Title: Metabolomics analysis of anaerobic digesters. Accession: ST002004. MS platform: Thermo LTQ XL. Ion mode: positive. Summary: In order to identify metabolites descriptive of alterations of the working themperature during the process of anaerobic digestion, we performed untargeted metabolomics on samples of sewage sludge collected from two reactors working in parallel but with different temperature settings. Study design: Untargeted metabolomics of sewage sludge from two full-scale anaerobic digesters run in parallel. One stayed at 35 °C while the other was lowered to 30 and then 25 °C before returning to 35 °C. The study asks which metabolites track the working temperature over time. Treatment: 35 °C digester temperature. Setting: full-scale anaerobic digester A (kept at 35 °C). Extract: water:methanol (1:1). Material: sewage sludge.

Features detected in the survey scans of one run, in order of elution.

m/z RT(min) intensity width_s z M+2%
308.101 12.60 2.8e4 19 - -
524.304 12.60 1.2e4 10 - -
308.089 12.61 2.2e4 13 - -
164.114 12.61 1.5e4 13 - -
285.974 12.61 1.4e4 23 - -
617.642 12.61 9.1e3 6 - -
74.096 12.63 7.2e4 10 - -
364.091 12.63 3.1e4 55 - -
628.146 12.63 2.0e4 11 - -
617.391 12.63 1.1e4 6 - -
219.097 12.63 1.1e4 10 - -
384.025 12.63 1.1e4 23 - -
288.110 12.64 1.6e5 104 1 -
326.067 12.64 6.6e4 33 - -
507.328 12.64 3.5e4 65 - -
391.284 12.64 1.2e4 19 - -
309.098 12.66 1.4e5 27 - -
326.068 12.66 5.0e4 8 - -
80.947 12.66 4.0e4 10 - -
459.136 12.66 1.4e4 19 - -
269.100 12.66 1.1e4 27 - -
325.072 12.67 6.9e4 8 - -
112.896 12.67 1.6e4 9 - -
195.079 12.67 1.1e4 7 - -
382.028 12.69 2.5e4 20 - -
77.071 12.69 2.0e4 49 - -
595.196 12.69 2.0e4 34 - -
606.134 12.69 1.9e4 7 - -
551.354 12.69 1.8e4 37 - -
96.921 12.70 4.7e4 25 - -
165.109 12.72 7.1e4 11 - -
268.103 12.72 3.4e4 16 - -
451.149 12.72 2.2e4 18 2 -
346.162 12.72 1.6e4 25 - -
311.095 12.72 1.3e4 6 - -
263.984 12.72 1.0e4 11 - -
449.216 12.73 1.9e4 45 - -
601.189 12.73 1.6e4 27 - -
611.355 12.73 1.5e4 54 - -
261.087 12.73 9.8e3 14 - -
617.140 12.74 1.6e4 28 - -
308.088 12.74 1.5e4 14 - -
402.047 12.74 9.4e3 11 - -
344.166 12.76 2.4e5 43 - -
288.117 12.77 3.0e4 53 - -
375.250 12.77 1.1e4 11 - -
217.104 12.77 9.0e3 13 - -
158.986 12.77 8.7e3 6 - -
268.096 12.79 4.6e4 7 - -
627.896 12.79 2.1e4 7 - -
288.203 12.80 1.2e4 11 - -
638.903 12.80 1.1e4 7 - -
370.295 12.80 1.0e4 8 - -
384.080 12.82 1.8e4 5 - -
311.095 12.82 1.2e4 7 - -
187.998 12.82 1.0e4 12 - -
80.947 12.83 2.7e4 9 - -
326.067 12.85 4.7e4 11 - -
463.302 12.85 3.5e4 174 - -
170.128 12.85 3.1e4 65 - -
345.170 12.85 2.7e4 28 - -
286.130 12.85 1.7e4 5 - -
178.125 12.86 4.3e4 18 - -
286.106 12.86 3.1e4 14 - -
204.967 12.86 1.3e4 8 - -
268.097 12.88 5.0e4 4 - -
206.046 12.88 1.3e4 22 - -
325.073 12.89 6.9e4 30 - -
289.113 12.89 9.7e3 6 - -
277.061 12.89 9.5e3 9 - -
391.284 12.91 1.1e4 5 - -
164.106 12.92 2.3e4 17 - -
326.067 12.94 4.6e4 20 - -
80.948 12.94 2.9e4 18 - -
286.098 12.94 1.2e4 6 - -
117.113 12.94 1.2e4 20 - -
524.305 12.94 1.1e4 8 - -
286.108 12.95 5.1e4 13 - -
345.170 12.95 2.2e4 9 - -
384.025 12.95 1.2e4 15 - -
220.941 12.95 1.1e4 4 - -
274.273 12.95 1.0e4 6 - -
376.932 12.95 9.0e3 10 - -
165.109 12.97 8.9e4 15 - -
101.070 12.97 3.4e4 29 - -
104.993 12.98 2.0e4 17 - -
96.921 13.01 4.5e4 33 - -
650.161 13.01 1.4e4 12 - -
286.129 13.01 1.4e4 5 - -
214.083 13.03 1.1e4 25 - -
649.910 13.04 1.7e4 5 - -
158.912 13.04 8.7e3 9 - -
123.091 13.06 2.3e5 29 - -
81.987 13.06 7.7e4 25 - -
508.331 13.06 1.3e4 44 - -
420.280 13.06 1.0e4 11 - -
289.111 13.06 1.0e4 12 - -
165.109 13.07 9.6e4 6 - -
286.124 13.07 1.1e4 8 - -
375.250 13.07 1.0e4 18 - -
104.107 13.08 4.2e4 28 - -
308.087 13.08 1.0e4 7 - -
82.026 13.10 1.8e4 8 - -
286.099 13.10 1.2e4 14 - -
204.141 13.11 2.2e4 70 - -
77.071 13.11 1.8e4 21 - -
274.274 13.11 1.1e4 9 - -
419.276 13.13 3.3e4 88 - -
286.130 13.13 1.2e4 9 - -
220.941 13.13 8.9e3 5 - -
124.094 13.14 1.7e4 22 - -
193.144 13.14 8.9e3 10 - -
672.175 13.16 1.6e4 12 - -
217.104 13.16 1.3e4 17 - -
297.991 13.16 1.1e4 16 - -
243.287 13.16 9.9e3 13 - -
117.113 13.17 1.2e4 9 - -
105.995 13.19 1.1e4 8 - -
268.097 13.20 4.1e4 8 - -
289.113 13.20 1.6e4 10 - -
546.399 13.20 1.1e4 11 - -
206.046 13.20 1.0e4 12 - -
326.068 13.22 4.0e4 20 - -
567.328 13.22 2.6e4 24 - -
151.096 13.22 1.7e4 27 - -
325.050 13.22 1.2e4 14 - -
242.087 13.22 1.1e4 22 - -
165.109 13.23 1.1e5 11 - -
672.425 13.23 9.6e3 8 - -
524.305 13.23 9.3e3 12 - -
118.086 13.25 3.9e4 43 - -
114.893 13.25 1.0e4 43 - -
479.276 13.26 2.4e4 73 - -
660.915 13.26 1.2e4 5 - -
464.306 13.26 1.0e4 27 - -
153.090 13.26 1.0e4 6 - -
83.060 13.26 1.0e4 10 - -
261.131 13.26 8.7e3 5 - -
639.155 13.28 1.3e4 24 - -
178.125 13.29 5.4e4 46 - -
165.109 13.31 1.2e5 7 - -
112.895 13.31 2.5e4 16 - -
122.964 13.31 1.5e4 7 - -
81.988 13.32 5.5e4 6 - -
325.073 13.32 4.9e4 18 - -
80.947 13.34 1.6e4 23 - -
402.047 13.34 9.0e3 8 - -
568.332 13.34 8.9e3 23 - -
82.026 13.37 2.1e4 17 - -
449.217 13.37 1.6e4 20 - -
217.049 13.37 1.2e4 9 - -
164.102 13.37 1.1e4 7 - -
311.095 13.37 1.1e4 43 - -
274.274 13.38 1.2e4 24 - -
123.091 13.40 2.9e5 14 - -
268.097 13.40 3.4e4 4 - -
164.106 13.41 4.6e4 13 - -
661.417 13.42 1.8e4 11 - -
683.432 13.44 1.3e4 8 - -
214.083 13.44 1.2e4 12 - -
123.091 13.45 3.3e5 15 - -
268.103 13.45 2.0e4 12 - -
80.948 13.45 1.8e4 13 - -
164.120 13.45 9.0e3 7 - -
207.159 13.45 8.9e3 4 - -
508.331 13.47 9.3e3 22 - -
683.181 13.48 1.3e4 13 - -
694.438 13.50 1.6e4 12 - -
611.355 13.50 1.2e4 21 - -
164.079 13.50 1.2e4 36 - -
164.140 13.50 9.1e3 20 - -
165.109 13.51 1.6e5 13 - -
192.141 13.51 9.2e4 140 1 -
176.139 13.51 3.1e4 67 - -
268.097 13.51 2.8e4 32 - -
204.141 13.51 2.6e4 7 - -
464.306 13.51 1.1e4 18 - -
179.035 13.51 1.0e4 18 - -
158.983 13.53 1.4e4 33 - -
558.955 13.53 9.3e3 9 - -
136.941 13.54 1.1e4 13 - -
101.071 13.56 4.0e4 39 - -
309.099 13.56 3.5e4 9 - -
112.895 13.56 2.6e4 16 - -
284.085 13.56 1.8e4 22 - -
288.117 13.56 1.6e4 23 - -
82.026 13.56 1.2e4 21 - -
326.065 13.57 2.7e4 8 - -
166.113 13.57 1.5e4 12 - -
98.975 13.59 1.8e4 8 - -
96.921 13.60 2.5e4 20 - -
222.005 13.62 1.1e5 45 1 -
158.012 13.63 2.1e5 8 - -
338.967 13.63 1.2e5 47 1 -
278.955 13.63 8.8e4 47 - -
131.117 13.63 8.7e4 13 - -
104.107 13.63 1.9e4 11 - -
286.107 13.63 1.7e4 5 - -
524.305 13.63 1.2e4 10 - -
118.086 13.65 2.0e4 10 - -
185.021 13.66 1.4e4 12 - -
139.989 13.66 9.7e3 21 - -
120.966 13.68 3.5e5 33 - -
200.018 13.68 3.5e4 17 - -
286.122 13.68 1.4e4 7 - -
81.520 13.68 1.3e4 12 - -
307.488 13.68 9.7e3 12 - -
81.987 13.69 6.5e4 36 - -
420.970 13.69 1.9e4 20 - -
164.116 13.71 3.1e4 34 - -
200.017 13.71 3.0e4 10 - -
200.033 13.71 1.5e4 4 - -
200.012 13.71 1.5e4 20 - -
240.999 13.72 1.2e5 50 - -
298.994 13.72 2.4e4 4 - -
64.016 13.72 2.2e4 17 - -
243.287 13.72 1.1e4 11 - -
420.280 13.72 9.5e3 11 - -
164.107 13.74 6.8e4 7 - -
64.016 13.74 1.6e4 4 - -
60.057 13.74 1.0e4 5 - -
64.017 13.74 9.8e3 8 - -
222.152 13.74 9.3e3 17 - -
436.944 13.75 2.3e4 12 - -
200.030 13.75 1.5e4 7 - -
98.975 13.77 3.0e4 11 - -
146.094 13.77 2.4e4 8 - -
274.274 13.77 1.6e4 18 - -
344.984 13.77 1.4e4 12 - -
197.955 13.77 1.2e4 20 - -
191.022 13.77 1.1e4 8 - -
80.947 13.77 8.9e3 12 - -
384.082 13.80 4.2e4 21 - -
240.015 13.80 2.7e4 24 - -
260.196 13.80 1.5e4 13 - -
496.956 13.80 1.4e4 27 - -
181.981 13.80 1.3e4 21 - -
158.001 13.80 9.1e3 34 - -
200.029 13.81 2.4e4 17 - -
458.347 13.81 1.7e4 17 - -
200.041 13.81 1.5e4 25 - -
289.113 13.81 8.8e3 10 - -
325.072 13.82 2.4e4 8 - -
139.990 13.82 1.8e4 14 - -
164.118 13.82 1.7e4 13 - -
151.096 13.82 1.4e4 5 - -
130.158 13.84 8.1e4 98 - -
320.094 13.84 1.4e4 39 - -
256.946 13.84 1.4e4 8 - -
370.295 13.84 1.3e4 31 - -
200.019 13.85 4.3e4 17 - -
158.984 13.85 2.4e4 16 - -
197.960 13.85 1.4e4 41 - -
166.113 13.85 1.2e4 37 - -
325.072 13.87 3.1e4 18 - -
420.279 13.87 1.1e4 9 - -
143.994 13.87 1.0e4 18 - -
180.963 13.87 8.7e3 21 - -
123.091 13.88 2.9e5 6 - -
309.099 13.88 1.9e4 24 - -
117.113 13.88 1.4e4 53 - -
694.186 13.88 9.8e3 9 - -
694.438 13.90 1.7e4 11 - -
277.478 13.90 1.3e4 22 - -
268.103 13.90 1.3e4 24 - -
242.002 13.90 1.3e4 6 - -
576.568 13.90 1.0e4 8 - -
59.059 13.91 3.2e4 8 - -
200.019 13.93 4.6e4 21 - -
158.985 13.93 2.8e4 22 - -
60.045 13.93 1.5e4 8 - -
177.007 13.93 1.1e4 22 - -
83.060 13.93 9.4e3 7 - -
164.099 13.94 1.4e4 5 - -
167.110 13.96 1.0e4 11 - -
524.305 13.97 1.2e4 14 - -
151.096 13.97 8.7e3 10 - -
158.996 13.99 3.2e5 6 - -
286.121 13.99 1.9e4 13 - -
186.995 14.00 1.5e4 12 - -
166.114 14.00 1.4e4 7 - -
139.990 14.00 9.2e3 12 - -
268.097 14.02 2.7e4 4 - -
242.087 14.02 1.5e4 51 - -
122.964 14.03 1.6e4 16 - -
199.001 14.03 1.5e4 23 - -
551.354 14.03 1.3e4 22 - -
212.086 14.03 1.3e4 6 - -
102.033 14.03 9.2e3 17 - -
98.975 14.05 5.3e4 5 - -
508.332 14.05 1.4e4 20 - -
449.216 14.05 1.1e4 10 - -
96.921 14.06 2.0e4 25 - -
199.180 14.06 9.7e3 14 - -
165.109 14.08 2.3e5 36 - -
200.028 14.08 2.9e4 7 - -
112.895 14.08 1.9e4 29 - -
164.120 14.08 1.2e4 11 - -
181.981 14.09 1.2e4 7 - -
123.091 14.11 3.5e5 23 - -
104.107 14.11 2.4e4 46 - -
310.091 14.11 1.6e4 16 - -
286.106 14.11 1.5e4 8 - -
585.372 14.11 1.4e4 18 - -
256.946 14.11 1.1e4 12 - -
168.122 14.11 9.1e3 12 - -
146.093 14.12 2.3e4 9 - -
326.067 14.12 1.8e4 40 - -
139.990 14.12 1.1e4 25 - -
200.019 14.15 3.6e4 24 - -
200.032 14.15 1.5e4 6 - -
727.206 14.15 1.4e4 7 - -
158.996 14.16 3.8e5 7 - -
192.052 14.16 1.2e4 19 - -
164.097 14.18 1.1e4 4 - -
98.965 14.19 9.1e3 21 - -
576.968 14.19 8.9e3 10 - -
101.071 14.21 4.7e4 45 - -
737.963 14.21 1.9e4 9 - -
496.956 14.21 1.5e4 17 - -
194.690 14.21 1.1e4 46 - -
738.213 14.21 8.7e3 8 - -
158.996 14.22 3.6e5 4 - -
105.042 14.22 2.7e4 20 - -
325.073 14.22 2.1e4 9 - -
611.354 14.22 1.5e4 21 - -
256.939 14.22 1.2e4 20 - -
239.106 14.22 1.2e4 31 - -
114.091 14.24 1.7e4 75 - -
310.091 14.24 1.7e4 8 - -
201.020 14.24 1.1e4 12 - -
191.022 14.24 1.1e4 11 - -
166.113 14.25 1.5e4 18 - -
202.969 14.25 1.3e4 9 - -
594.178 14.28 1.6e4 9 - -
183.047 14.30 3.1e4 10 - -
326.068 14.31 1.7e4 9 - -
602.981 14.31 1.6e4 12 - -
200.042 14.33 1.5e4 17 - -
256.952 14.33 1.4e4 28 - -
594.578 14.33 1.3e4 10 - -
177.006 14.33 1.2e4 17 - -
151.096 14.33 1.1e4 42 - -
223.009 14.33 9.5e3 4 - -
185.048 14.36 3.7e4 17 - -
77.071 14.36 2.9e4 8 - -
284.046 14.36 1.4e4 8 - -
200.031 14.36 1.4e4 6 - -
593.976 14.36 1.4e4 8 - -
185.021 14.36 1.1e4 29 - -
391.224 14.36 9.9e3 7 - -
166.106 14.37 1.5e5 69 - -
142.034 14.37 5.1e4 20 - -
322.990 14.37 3.6e4 18 - -
64.016 14.37 2.0e4 10 - -
143.018 14.37 1.9e4 16 - -
325.073 14.37 1.8e4 20 - -
146.980 14.37 9.5e3 20 - -
155.154 14.37 9.5e3 15 - -
60.057 14.37 9.5e3 19 - -
183.061 14.39 3.7e5 15 1 8
165.109 14.39 2.9e5 23 - -
180.978 14.39 2.1e5 8 - -
124.024 14.39 3.5e4 7 - -
338.963 14.39 3.0e4 11 - -
206.027 14.39 2.2e4 17 - -
96.921 14.39 1.9e4 10 - -
268.099 14.39 1.4e4 16 - -
309.099 14.39 1.2e4 20 - -
192.544 14.39 9.5e3 4 - -
340.962 14.39 8.8e3 6 - -
202.056 14.40 1.2e5 21 1 13
282.013 14.40 1.1e5 28 - -
201.072 14.40 8.0e4 15 - -
266.036 14.40 2.6e4 11 - -
286.108 14.40 1.4e4 5 - -
455.347 14.40 1.4e4 27 - -
286.121 14.40 1.4e4 17 - -
368.104 14.40 1.4e4 10 - -
244.066 14.40 9.8e3 16 - -
258.013 14.40 9.7e3 7 - -
370.295 14.40 9.1e3 13 - -
568.331 14.40 9.0e3 4 - -
165.050 14.42 3.1e5 17 1 10
301.008 14.42 8.5e4 22 1 -
307.062 14.42 1.3e4 12 - -
139.990 14.42 1.1e4 35 - -
186.042 14.43 6.3e4 21 - -
59.059 14.43 2.9e4 16 - -
274.273 14.43 1.6e4 19 - -
203.069 14.43 1.2e4 12 - -
124.024 14.45 4.0e4 9 - -
165.000 14.45 3.1e4 12 - -
300.024 14.45 2.9e4 30 - -
203.040 14.45 2.7e4 13 - -
142.024 14.45 1.0e4 4 - -
153.090 14.45 8.8e3 12 - -
184.064 14.46 1.5e4 10 - -
303.005 14.46 1.4e4 26 - -
727.456 14.46 9.9e3 4 - -
